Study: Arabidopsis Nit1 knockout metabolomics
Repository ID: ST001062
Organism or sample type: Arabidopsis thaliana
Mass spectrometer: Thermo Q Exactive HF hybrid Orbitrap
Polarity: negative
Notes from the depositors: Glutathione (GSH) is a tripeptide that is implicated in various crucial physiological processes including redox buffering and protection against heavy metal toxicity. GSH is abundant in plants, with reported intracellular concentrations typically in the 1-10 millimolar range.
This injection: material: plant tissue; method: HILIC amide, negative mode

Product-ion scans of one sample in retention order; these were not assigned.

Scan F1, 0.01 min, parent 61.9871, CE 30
msms = {
    61.987: 10000
}

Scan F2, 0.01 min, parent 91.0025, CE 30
msms = {
    74.831: 10000,
    62.328: 8541
}

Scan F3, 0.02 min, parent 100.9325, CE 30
msms = {
    100.932: 10000,
    73.028: 644,
    50.987: 370
}

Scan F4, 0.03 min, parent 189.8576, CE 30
msms = {
    143.864: 10000,
    161.875: 4731,
    61.987: 1561,
    189.858: 1542,
    101.951: 1259,
    145.941: 620,
    102.948: 105,
    117.946: 105
}

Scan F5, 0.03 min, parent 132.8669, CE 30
msms = {
    132.867: 10000,
    71.013: 53
}

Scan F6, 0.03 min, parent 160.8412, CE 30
msms = {
    160.841: 10000,
    73.028: 115
}

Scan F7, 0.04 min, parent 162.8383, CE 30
msms = {
    162.838: 10000,
    61.987: 260
}

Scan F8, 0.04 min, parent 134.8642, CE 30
msms = {
    134.864: 10000,
    134.894: 65
}

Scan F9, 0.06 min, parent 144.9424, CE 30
msms = {
    115.920: 10000,
    100.952: 9312,
    85.929: 2710
}

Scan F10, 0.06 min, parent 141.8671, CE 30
msms = {
    141.867: 10000
}

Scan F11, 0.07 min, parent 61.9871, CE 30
msms = {
    61.987: 10000
}

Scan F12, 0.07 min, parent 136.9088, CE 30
msms = {
    92.919: 10000,
    93.045: 628,
    62.997: 539
}

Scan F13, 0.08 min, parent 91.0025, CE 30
msms = {
    50.838: 10000,
    74.478: 9213,
    55.357: 9205,
    79.777: 8616
}

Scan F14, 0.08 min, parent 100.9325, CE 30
msms = {
    100.933: 10000,
    73.028: 333
}

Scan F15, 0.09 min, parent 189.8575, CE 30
msms = {
    143.864: 10000,
    161.875: 4817,
    61.987: 1501,
    189.857: 1467,
    101.951: 594,
    145.941: 229
}

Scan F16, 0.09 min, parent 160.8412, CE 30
msms = {
    160.841: 10000,
    73.028: 78
}

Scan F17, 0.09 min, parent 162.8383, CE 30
msms = {
    162.838: 10000,
    61.987: 468
}

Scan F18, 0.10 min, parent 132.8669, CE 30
msms = {
    132.867: 10000,
    115.002: 155,
    71.013: 71
}

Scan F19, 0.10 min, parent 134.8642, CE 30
msms = {
    134.864: 10000,
    134.894: 426
}

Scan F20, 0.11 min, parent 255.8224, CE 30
msms = {
    219.845: 10000,
    255.823: 454,
    217.851: 145
}

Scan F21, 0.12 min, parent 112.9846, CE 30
msms = {
    68.995: 10000,
    68.885: 7227,
    92.164: 6099,
    103.787: 5957
}

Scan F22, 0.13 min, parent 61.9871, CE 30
msms = {
    61.987: 10000
}

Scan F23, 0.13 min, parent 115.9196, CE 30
msms = {
    115.920: 10000,
    89.013: 2832,
    64.045: 2242
}

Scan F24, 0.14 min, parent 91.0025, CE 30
msms = {
    71.513: 10000,
    62.145: 8387
}

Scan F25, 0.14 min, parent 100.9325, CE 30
msms = {
    100.932: 10000,
    73.028: 363,
    60.972: 154
}

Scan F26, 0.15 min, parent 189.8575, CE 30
msms = {
    143.864: 10000,
    161.875: 4663,
    61.987: 1616,
    189.858: 1360,
    101.951: 501,
    145.941: 182,
    143.838: 101
}

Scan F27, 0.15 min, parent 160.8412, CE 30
msms = {
    160.841: 10000,
    160.810: 91,
    160.882: 90
}

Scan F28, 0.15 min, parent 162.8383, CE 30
msms = {
    162.838: 10000,
    61.987: 569
}

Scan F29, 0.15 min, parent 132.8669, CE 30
msms = {
    132.867: 10000,
    115.002: 321,
    52.910: 88
}

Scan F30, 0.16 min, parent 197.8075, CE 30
msms = {
    197.808: 10000,
    162.838: 8262,
    160.841: 2783,
    153.899: 992,
    61.987: 760,
    141.912: 696,
    123.901: 397,
    103.919: 280,
    177.903: 83
}
